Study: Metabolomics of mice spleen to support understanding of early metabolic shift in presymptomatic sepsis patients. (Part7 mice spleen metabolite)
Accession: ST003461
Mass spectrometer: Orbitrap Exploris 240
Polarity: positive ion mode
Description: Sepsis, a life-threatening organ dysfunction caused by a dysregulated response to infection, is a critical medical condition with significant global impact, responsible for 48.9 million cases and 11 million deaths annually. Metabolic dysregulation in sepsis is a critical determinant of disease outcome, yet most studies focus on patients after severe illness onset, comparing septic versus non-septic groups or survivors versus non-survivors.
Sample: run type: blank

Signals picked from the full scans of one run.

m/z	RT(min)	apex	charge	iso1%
381.800	0.97	4.7e4	-	-
294.908	0.97	3.7e4	-	-
127.050	0.98	2.6e4	-	-
446.852	1.00	4.8e4	-	-
102.970	1.01	4.1e5	-	-
130.965	1.01	4.0e5	-	-
116.986	1.01	2.1e5	-	-
230.890	1.01	1.7e5	-	-
266.911	1.01	1.1e5	-	-
137.970	1.01	9.1e4	-	-
134.996	1.01	8.7e4	-	-
378.858	1.01	8.2e4	-	-
506.778	1.01	8.0e4	-	-
120.981	1.01	7.3e4	-	-
247.916	1.01	7.2e4	-	-
166.987	1.01	7.1e4	-	-
120.957	1.01	6.0e4	-	-
376.820	1.01	5.1e4	-	-
88.953	1.01	5.0e4	-	-
394.831	1.01	4.6e4	-	-
265.927	1.01	3.8e4	-	-
347.817	1.01	3.6e4	-	-
246.905	1.01	3.3e4	-	-
250.901	1.01	3.2e4	-	-
293.899	1.01	3.0e4	-	-
279.920	1.01	2.5e4	-	-
139.965	1.03	3.5e4	-	-
314.850	1.08	5.5e4	-	-
189.073	1.08	3.8e4	-	-
115.037	1.08	2.7e4	-	-
87.968	1.10	5.5e4	-	-
107.974	1.10	4.8e4	-	-
176.000	1.10	3.2e4	-	-
133.974	1.10	3.1e4	-	-
271.871	1.11	5.3e4	-	-
253.860	1.11	3.7e4	-	-
107.930	1.11	2.8e4	-	-
144.998	1.13	4.9e4	-	-
144.013	1.14	3.2e4	-	-
464.826	1.15	4.5e4	-	-
485.830	1.15	2.5e4	-	-
445.798	1.16	3.4e4	-	-
90.948	1.17	8.1e4	-	-
463.827	1.17	4.5e4	-	-
177.972	1.17	2.9e4	-	-
389.808	1.17	2.7e4	-	-
466.819	1.17	2.6e4	-	-
479.853	1.17	2.5e4	-	-
79.956	1.19	1.6e5	-	-
96.982	1.19	7.8e4	-	-
81.954	1.19	7.2e4	-	-
470.811	1.19	4.7e4	-	-
461.830	1.19	4.4e4	-	-
98.980	1.19	4.0e4	-	-
488.822	1.19	3.2e4	-	-
266.873	1.19	3.0e4	-	-
73.969	1.21	2.9e5	-	-
76.076	1.21	2.4e5	-	-
140.143	1.22	4.3e5	1	9
106.086	1.22	3.3e5	-	-
135.081	1.22	1.5e5	-	-
107.086	1.22	5.9e4	-	-
253.017	1.22	5.2e4	-	-
184.073	1.22	4.1e4	-	-
158.977	1.22	2.5e4	-	-
113.107	1.23	3.0e4	-	-
505.830	1.25	9.7e4	1	25
181.951	1.25	4.7e4	-	-
306.895	1.25	3.5e4	-	-
527.834	1.25	2.6e4	-	-
503.836	1.25	2.5e4	-	-
180.105	1.26	7.3e4	-	-
97.966	1.27	4.7e4	-	-
294.884	1.27	3.9e4	-	-
280.905	1.27	3.6e4	-	-
150.112	1.28	7.9e4	-	-
104.107	1.28	7.7e4	-	-
136.953	1.31	8.6e4	-	-
363.790	1.31	5.7e4	-	-
164.128	1.32	4.1e4	-	-
126.055	1.32	3.4e4	-	-
485.811	1.33	5.3e4	-	-
164.948	1.35	6.3e4	-	-
180.967	1.35	3.4e4	-	-
336.803	1.36	5.1e4	-	-
118.943	1.37	2.1e5	-	-
281.899	1.37	1.1e5	-	-
115.963	1.38	1.3e5	-	-
115.037	1.38	1.1e5	-	-
159.946	1.38	1.0e5	-	-
288.096	1.38	9.1e4	-	-
116.962	1.38	7.7e4	-	-
146.937	1.38	7.5e4	-	-
313.310	1.39	2.4e5	-	-
85.028	1.39	2.2e5	-	-
282.883	1.39	1.7e5	-	-
68.130	1.39	1.7e5	-	-
66.116	1.39	1.6e5	-	-
193.151	1.39	1.4e5	-	-
68.129	1.39	1.3e5	-	-
400.800	1.39	1.3e5	-	-
66.115	1.39	1.2e5	-	-
158.962	1.39	1.1e5	-	-
75.969	1.39	8.9e4	-	-
481.725	1.39	6.0e4	-	-
74.953	1.39	5.7e4	-	-
418.811	1.40	1.1e5	-	-
281.876	1.40	8.5e4	-	-
145.930	1.40	5.7e4	-	-
136.986	1.41	7.2e4	-	-
246.862	1.41	7.0e4	-	-
129.102	1.42	3.2e4	-	-
147.065	1.44	3.7e4	-	-
182.102	1.45	1.9e5	-	-
165.076	1.45	1.5e5	-	-
187.058	1.45	6.7e4	-	-
129.055	1.45	4.0e4	-	-
69.034	1.45	3.5e4	-	-
252.144	1.46	9.5e4	-	-
131.118	1.46	9.4e4	-	-
96.982	1.50	8.4e4	-	-
280.905	1.51	3.2e4	-	-
138.055	1.51	2.6e4	-	-
88.076	1.53	2.3e5	-	-
165.076	1.53	1.5e5	-	-
98.980	1.53	4.4e4	-	-
252.144	1.54	3.5e5	-	-
163.940	1.54	2.8e5	-	-
176.972	1.54	2.6e5	-	-
177.956	1.54	2.2e5	-	-
134.961	1.54	2.1e5	-	-
480.836	1.54	1.9e5	1	16
463.809	1.54	1.5e5	-	-
470.811	1.54	1.5e5	-	-
460.830	1.54	1.4e5	-	-
112.051	1.54	1.2e5	-	-
252.897	1.54	1.0e5	-	-
114.066	1.54	9.7e4	-	-
467.801	1.54	9.5e4	-	-
481.818	1.54	8.8e4	-	-
488.822	1.54	8.7e4	-	-
181.951	1.54	8.4e4	-	-
81.954	1.54	7.2e4	-	-
180.967	1.54	7.1e4	-	-
461.830	1.54	7.1e4	-	-
505.830	1.54	5.8e4	-	-
445.798	1.54	5.6e4	-	-
279.884	1.54	5.5e4	-	-
471.796	1.54	5.2e4	-	-
309.871	1.54	5.2e4	-	-
389.808	1.54	4.8e4	-	-
158.977	1.54	4.5e4	-	-
478.840	1.54	4.0e4	-	-
466.818	1.54	3.8e4	-	-
160.961	1.54	3.7e4	-	-
465.807	1.54	3.6e4	-	-
152.972	1.54	3.5e4	-	-
119.070	1.54	3.4e4	-	-
135.945	1.54	3.2e4	-	-
461.812	1.54	3.1e4	-	-
426.798	1.54	3.0e4	-	-
280.889	1.54	3.0e4	-	-
487.838	1.54	2.9e4	-	-
145.954	1.54	2.9e4	-	-
425.814	1.54	2.8e4	-	-
308.887	1.54	2.7e4	-	-
271.897	1.54	2.7e4	-	-
272.881	1.54	2.7e4	-	-
479.852	1.54	2.5e4	-	-
484.828	1.56	1.9e5	1	15
172.992	1.56	1.7e5	-	-
90.971	1.56	1.3e5	-	-
72.961	1.56	9.4e4	-	-
322.879	1.56	8.8e4	1	13
485.811	1.56	7.9e4	-	-
164.948	1.56	7.1e4	-	-
184.073	1.56	5.6e4	-	-
154.982	1.56	4.5e4	-	-
144.997	1.56	3.6e4	-	-
408.787	1.56	2.9e4	-	-
483.817	1.56	2.7e4	-	-
147.065	1.57	2.7e4	-	-
365.105	1.61	2.5e4	-	-
103.050	1.68	4.8e4	-	-
92.996	1.68	2.8e4	-	-
266.873	1.71	3.4e4	-	-
69.045	1.74	4.0e5	-	-
127.073	1.74	3.2e5	-	-
104.107	1.83	4.7e4	-	-
254.139	1.83	3.8e4	-	-
203.223	1.84	1.1e5	-	-
88.076	1.85	2.2e5	-	-
74.096	1.87	3.2e5	-	-
173.961	1.87	5.1e4	-	-
429.824	1.87	3.1e4	-	-
431.818	1.88	1.3e5	1	22
173.165	1.88	8.8e4	-	-
149.961	1.88	5.5e4	-	-
167.091	1.89	3.8e5	1	6
256.275	1.89	3.1e5	-	-
140.143	1.89	1.6e5	-	-
159.013	1.89	1.1e5	-	-
75.044	1.89	4.5e4	-	-
149.081	1.89	3.6e4	-	-
102.972	1.89	2.7e4	-	-
131.070	1.90	4.4e4	-	-
119.070	1.90	3.5e4	-	-
225.126	1.91	3.7e4	-	-
88.968	1.91	3.5e4	-	-
79.021	1.92	3.6e4	-	-
189.073	1.94	1.6e5	-	-
88.112	1.94	4.5e4	-	-
322.916	1.94	4.1e4	-	-
192.972	1.94	2.6e4	-	-
132.958	1.95	3.1e5	-	-
258.901	1.95	2.6e4	-	-
93.055	1.95	2.6e4	-	-
184.118	1.95	2.5e4	-	-
163.977	1.96	4.1e4	-	-
150.969	1.97	1.8e5	-	-
229.227	2.02	9.9e4	-	-
104.963	2.05	8.1e4	-	-
146.118	2.13	1.4e5	-	-
134.081	2.18	3.8e4	-	-
141.959	2.23	1.4e5	-	-
159.969	2.23	7.1e4	-	-
113.964	2.23	4.2e4	-	-
185.185	2.26	4.1e4	-	-
152.107	2.47	3.7e4	-	-
192.159	2.51	4.9e4	-	-
264.873	2.53	3.5e5	-	-
87.968	2.53	5.3e4	-	-
261.894	2.53	3.9e4	-	-
107.974	2.69	4.7e4	-	-
139.965	2.78	3.4e4	-	-
99.964	2.84	2.5e4	-	-
135.969	2.85	4.4e5	1	3
69.045	2.85	3.8e5	-	-
192.159	2.92	1.1e5	-	-
262.877	2.95	4.7e4	-	-
283.900	3.00	3.1e4	-	-
330.337	3.12	4.2e4	-	-
139.050	3.32	2.9e4	-	-
142.123	3.38	2.8e4	-	-
263.889	3.52	2.9e5	-	-
136.953	3.52	7.6e4	-	-
265.889	3.52	5.7e4	-	-
258.251	3.52	2.9e4	-	-
582.658	3.53	2.8e4	-	-
336.803	3.54	6.2e4	-	-
107.070	3.56	1.8e5	-	-
464.722	3.56	7.7e4	-	-
124.097	3.56	4.3e4	-	-
74.096	3.63	2.2e5	-	-
79.956	3.63	1.3e5	-	-
217.884	3.63	2.5e4	-	-
281.876	3.68	3.0e4	-	-
177.972	3.71	2.9e4	-	-
99.080	3.83	1.2e5	-	-
318.792	3.83	7.8e4	-	-
280.905	3.85	3.6e4	-	-
265.875	3.87	2.7e4	-	-
257.247	3.97	1.5e5	-	-
72.937	3.97	7.2e4	-	-
97.162	3.99	2.1e5	-	-
221.113	4.00	3.7e4	-	-
360.025	4.01	6.9e4	-	-
359.041	4.01	6.8e4	-	-
477.391	4.01	6.5e4	-	-
487.945	4.01	4.5e4	-	-
383.247	4.01	3.8e4	-	-
143.162	4.01	3.2e4	-	-
283.093	4.01	2.7e4	-	-
242.089	4.03	4.1e5	1	8
73.969	4.03	3.2e5	-	-
134.961	4.03	9.5e4	-	-
287.087	4.03	6.1e4	-	-
164.147	4.03	5.4e4	-	-
382.239	4.03	5.2e4	-	-
337.241	4.03	5.0e4	-	-
259.092	4.03	3.4e4	-	-
240.094	4.03	2.8e4	-	-
273.108	4.03	2.7e4	-	-
241.083	4.04	7.1e4	-	-
458.942	4.04	2.6e4	-	-
159.946	4.05	4.0e4	-	-
69.045	4.06	3.8e5	-	-
140.152	4.06	1.6e5	-	-
94.147	4.06	8.6e4	-	-
252.144	4.09	8.9e4	-	-
181.951	4.11	3.9e4	-	-
96.982	4.14	6.4e4	-	-
482.834	4.14	4.7e4	-	-
463.808	4.14	3.6e4	-	-
88.076	4.15	2.3e5	-	-
180.967	4.15	3.1e4	-	-
163.940	4.16	1.0e5	-	-
162.956	4.17	2.4e5	-	-
484.828	4.17	1.4e5	-	-
94.065	4.17	4.6e4	-	-
465.806	4.17	2.6e4	-	-
462.825	4.18	1.2e5	1	24
470.812	4.18	8.6e4	-	-
480.836	4.18	5.1e4	-	-
118.959	4.18	4.2e4	-	-
408.787	4.18	2.9e4	-	-
74.096	4.21	3.6e5	-	-
460.830	4.21	3.4e4	-	-
471.795	4.21	2.7e4	-	-
88.968	4.21	2.5e4	-	-
214.107	4.21	2.5e4	-	-
363.790	4.22	7.9e4	-	-
488.822	4.22	4.5e4	-	-
294.908	4.22	4.3e4	-	-
240.123	4.22	2.6e4	-	-
103.050	4.23	9.0e4	-	-
178.123	4.23	3.8e4	-	-
464.825	4.23	3.1e4	-	-
521.721	4.23	2.6e4	-	-
483.816	4.23	2.5e4	-	-
127.073	4.24	2.7e4	-	-
267.885	4.24	2.7e4	-	-
254.139	4.25	1.0e5	1	23
466.818	4.25	2.8e4	-	-
190.988	4.25	2.7e4	-	-
88.076	4.27	2.5e5	-	-
88.968	4.27	5.4e4	-	-
467.801	4.28	8.0e4	-	-
102.972	4.28	3.9e4	-	-
125.032	4.28	3.0e4	-	-
225.126	4.29	9.2e4	-	-
279.055	4.29	4.9e4	-	-
314.314	4.29	4.6e4	-	-
324.053	4.29	4.1e4	-	-
137.046	4.29	3.9e4	-	-
148.977	4.30	2.0e5	-	-
118.966	4.30	1.9e5	-	-
119.959	4.30	1.7e5	-	-
295.891	4.30	6.8e4	-	-
120.058	4.30	3.5e4	-	-
165.055	4.30	3.5e4	-	-
509.720	4.31	2.5e4	-	-
181.026	4.33	1.8e5	-	-
75.044	4.33	9.5e4	-	-
101.107	4.33	3.7e4	-	-
142.097	4.33	2.9e4	-	-
382.717	4.35	1.2e5	2	38
119.070	4.35	7.0e4	-	-
255.481	4.35	6.8e4	3	33
110.060	4.35	3.2e4	-	-
205.047	4.36	3.1e4	-	-
277.881	4.36	2.9e4	-	-
146.118	4.37	4.2e5	1	8
139.050	4.37	1.3e5	-	-
121.040	4.37	7.2e4	-	-
184.118	4.37	5.0e4	-	-
93.055	4.37	5.0e4	-	-
71.086	4.37	2.8e4	-	-
204.089	4.37	2.6e4	-	-
260.878	4.41	3.4e4	-	-
150.091	4.43	4.0e4	-	-
239.248	4.45	1.2e5	-	-
123.117	4.45	2.5e4	-	-
192.159	4.49	3.3e4	-	-
126.055	4.50	4.1e4	-	-
485.811	4.51	8.9e4	-	-
203.178	4.52	7.2e4	-	-
173.165	4.52	7.0e4	-	-
511.200	4.53	6.5e4	-	-
206.121	4.53	2.6e4	-	-
513.678	4.55	4.9e4	-	-
117.055	4.56	2.3e5	-	-
135.065	4.56	4.3e4	-	-
192.972	4.57	4.1e4	-	-
130.050	4.58	4.5e4	-	-
154.123	4.60	1.2e5	-	-
381.230	4.60	1.2e5	-	-
172.146	4.60	6.0e4	-	-
268.154	4.60	4.8e4	-	-
113.107	4.60	3.9e4	-	-
132.066	4.60	3.1e4	-	-
577.708	4.60	2.5e4	-	-
160.097	4.60	2.5e4	-	-
104.071	4.62	5.7e4	-	-
241.128	4.62	3.8e4	-	-
429.824	4.62	2.6e4	-	-
109.076	4.63	3.7e4	-	-
217.101	4.63	2.5e4	-	-
112.051	4.64	1.3e5	-	-
168.065	4.64	4.9e4	-	-
96.044	4.65	1.7e5	-	-
266.139	4.65	4.9e4	-	-
210.112	4.66	1.8e5	1	14
86.060	4.66	1.7e5	-	-
495.741	4.66	2.6e4	-	-
150.055	4.66	2.6e4	-	-
196.181	4.68	2.8e5	-	-
431.819	4.68	9.2e4	-	-
312.701	4.69	4.8e4	-	-
152.057	4.69	3.1e4	-	-
